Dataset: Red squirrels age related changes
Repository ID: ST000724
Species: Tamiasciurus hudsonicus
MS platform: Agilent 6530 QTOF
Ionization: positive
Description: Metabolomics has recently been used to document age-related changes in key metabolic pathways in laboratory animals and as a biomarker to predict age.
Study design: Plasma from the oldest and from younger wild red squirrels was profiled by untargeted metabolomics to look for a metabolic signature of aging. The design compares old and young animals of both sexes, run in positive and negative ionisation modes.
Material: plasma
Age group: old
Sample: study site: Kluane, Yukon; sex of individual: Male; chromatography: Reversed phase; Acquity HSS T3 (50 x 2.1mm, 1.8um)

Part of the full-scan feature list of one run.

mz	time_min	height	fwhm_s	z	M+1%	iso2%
135.116	17.09	2.9e3	6	-	-	-
283.132	17.10	4.9e3	5	1	17	-
142.567	17.10	4.9e3	5	-	-	-
344.094	17.10	4.9e3	4	-	-	-
133.061	17.10	3.5e3	5	-	-	-
290.232	17.10	3.5e3	7	-	-	-
213.150	17.10	3.1e3	9	1	17	-
251.189	17.11	5.4e3	3	-	-	-
289.140	17.12	4.1e3	6	-	-	-
235.134	17.13	4.0e3	7	-	-	-
167.143	17.14	3.5e3	6	-	-	-
502.245	17.14	3.4e3	5	-	-	-
363.213	17.14	3.1e3	6	-	-	-
185.154	17.14	4.5e3	5	-	-	-
96.962	17.14	4.3e3	115	-	-	-
223.165	17.17	3.6e3	3	1	17	-
552.336	17.17	3.4e3	6	1	34	-
257.171	17.17	3.2e3	3	-	-	-
299.201	17.19	3.4e3	9	1	22	-
259.097	17.20	3.1e3	5	1	23	-
353.230	17.21	1.0e4	7	1	26	-
369.205	17.21	3.7e3	9	1	24	-
426.247	17.22	4.5e3	8	1	32	-
355.239	17.22	3.1e3	3	1	39	-
239.163	17.23	3.7e3	5	-	-	-
341.167	17.24	1.5e4	5	1	20	-
356.131	17.24	4.8e3	5	-	-	-
347.185	17.24	3.8e3	4	-	-	-
303.218	17.24	1.6e4	5	1	25	-
357.140	17.24	5.9e3	5	1	22	35
479.264	17.25	4.3e3	44	1	36	-
259.172	17.25	3.5e3	6	-	-	-
305.176	17.25	3.4e3	6	-	-	-
207.137	17.26	3.9e3	5	1	19	-
514.284	17.26	3.3e3	10	1	52	-
443.235	17.27	5.6e3	4	1	34	-
269.179	17.27	4.8e3	4	-	-	-
287.188	17.28	1.0e4	4	-	-	-
272.258	17.29	6.3e3	6	-	-	-
343.174	17.30	6.7e3	5	1	23	-
193.123	17.30	3.0e3	6	-	-	-
318.300	17.32	1.5e4	5	1	22	4
351.215	17.33	3.2e3	26	-	-	-
371.188	17.34	3.2e3	4	-	-	-
241.088	17.34	3.1e3	5	-	-	-
197.154	17.34	7.1e3	5	1	13	-
516.260	17.34	4.7e3	5	1	41	-
538.244	17.34	3.6e3	4	1	40	-
349.202	17.34	3.6e3	6	1	35	-
371.185	17.34	3.2e3	4	-	-	-
237.147	17.35	1.7e4	5	1	14	-
179.143	17.35	8.3e3	5	1	17	-
161.132	17.35	3.3e3	5	-	-	-
213.150	17.37	1.0e4	6	1	17	-
235.137	17.37	9.0e3	5	-	-	-
213.149	17.38	9.9e3	8	1	17	-
263.162	17.38	4.2e3	5	1	25	-
181.122	17.38	3.2e3	5	-	-	-
345.171	17.41	3.3e3	6	1	31	-
441.213	17.43	3.2e3	7	-	-	-
253.144	17.44	7.0e3	6	1	18	-
383.174	17.44	3.2e3	17	-	-	-
343.179	17.45	3.1e3	10	-	-	-
283.175	17.46	7.5e3	5	1	25	-
267.163	17.46	3.9e3	11	-	-	-
223.167	17.47	5.8e3	6	1	20	-
668.305	17.47	5.1e3	5	1	44	-
311.187	17.48	2.0e4	3	1	21	-
646.322	17.48	1.0e4	5	1	38	13
231.250	17.49	4.3e3	5	-	-	-
273.102	17.49	1.8e4	6	1	17	-
134.565	17.49	1.1e4	6	-	-	-
155.079	17.49	5.9e3	7	2	17	-
228.636	17.49	3.7e3	4	-	-	-
284.097	17.49	3.1e3	4	-	-	-
268.124	17.50	6.4e3	6	-	-	-
315.119	17.50	5.5e3	5	-	-	-
208.123	17.50	4.4e3	4	-	-	-
233.115	17.50	3.3e3	4	-	-	-
457.327	17.51	5.9e3	6	1	32	-
305.172	17.51	3.2e3	6	-	-	-
341.230	17.52	3.9e3	6	-	-	-
217.085	17.54	4.2e3	5	1	22	-
234.589	17.54	3.7e3	4	-	-	-
149.059	17.54	9.2e3	6	1	11	-
303.232	17.54	6.3e3	5	1	22	-
279.055	17.54	4.3e3	6	-	-	-
140.990	17.54	3.0e3	14	-	-	-
321.242	17.55	1.1e4	5	1	26	-
158.055	17.55	1.1e4	6	2	22	-
317.185	17.57	4.8e3	3	1	23	-
277.180	17.58	4.8e3	6	1	25	-
249.151	17.58	4.2e3	3	-	-	-
466.259	17.58	3.3e3	5	1	33	-
264.159	17.59	2.9e3	5	-	-	-
227.166	17.59	3.6e3	3	-	-	-
274.274	17.62	1.6e4	5	1	19	-
343.157	17.64	1.0e4	4	1	20	-
342.150	17.64	7.5e3	5	-	-	-
333.201	17.64	6.4e3	5	-	-	-
